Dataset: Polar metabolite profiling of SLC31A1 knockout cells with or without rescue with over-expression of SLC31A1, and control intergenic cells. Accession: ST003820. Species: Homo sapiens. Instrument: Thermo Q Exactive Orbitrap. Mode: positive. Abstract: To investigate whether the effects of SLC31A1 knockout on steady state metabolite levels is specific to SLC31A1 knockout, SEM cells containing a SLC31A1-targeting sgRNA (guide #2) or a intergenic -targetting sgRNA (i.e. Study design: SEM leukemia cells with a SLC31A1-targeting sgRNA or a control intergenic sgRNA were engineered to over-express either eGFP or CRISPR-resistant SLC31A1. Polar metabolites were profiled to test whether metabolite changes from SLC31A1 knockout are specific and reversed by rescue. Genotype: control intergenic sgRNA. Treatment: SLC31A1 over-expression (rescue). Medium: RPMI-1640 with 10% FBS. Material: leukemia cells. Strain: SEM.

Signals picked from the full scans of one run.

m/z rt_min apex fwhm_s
190.108 7.40 1.2e7 6
101.071 7.40 9.9e6 19
140.082 7.40 9.4e6 10
154.098 7.40 5.8e6 8
127.087 7.40 4.9e6 11
113.071 7.40 4.6e6 22
126.066 7.40 4.6e6 6
630.050 7.40 4.5e6 6
309.065 7.40 4.1e6 6
168.113 7.40 4.0e6 6
155.093 7.40 4.0e6 6
104.071 7.46 7.0e7 22
98.071 7.48 2.6e7 13
113.035 7.48 7.0e6 8
85.076 7.51 2.7e7 5
182.081 7.54 1.8e7 13
382.201 7.54 8.6e6 16
219.098 7.54 5.3e6 14
165.055 7.54 4.2e6 13
136.076 7.54 4.1e6 13
192.108 7.59 1.3e7 14
171.076 7.62 4.0e6 16
104.071 7.67 8.8e7 10
189.087 7.67 2.8e7 14
85.076 7.67 1.0e7 13
86.060 7.67 7.2e6 16
400.175 7.70 6.9e6 14
162.113 7.75 3.3e7 18
124.087 7.80 2.1e7 6
98.071 7.80 1.4e7 8
171.113 7.83 8.3e7 6
116.071 7.83 5.1e7 6
234.077 7.83 3.4e7 32
239.139 7.83 3.1e7 6
112.087 7.83 3.1e7 5
111.092 7.83 2.3e7 6
190.107 7.83 1.4e7 6
73.076 7.83 1.3e7 6
97.076 7.83 1.3e7 6
140.082 7.83 8.6e6 6
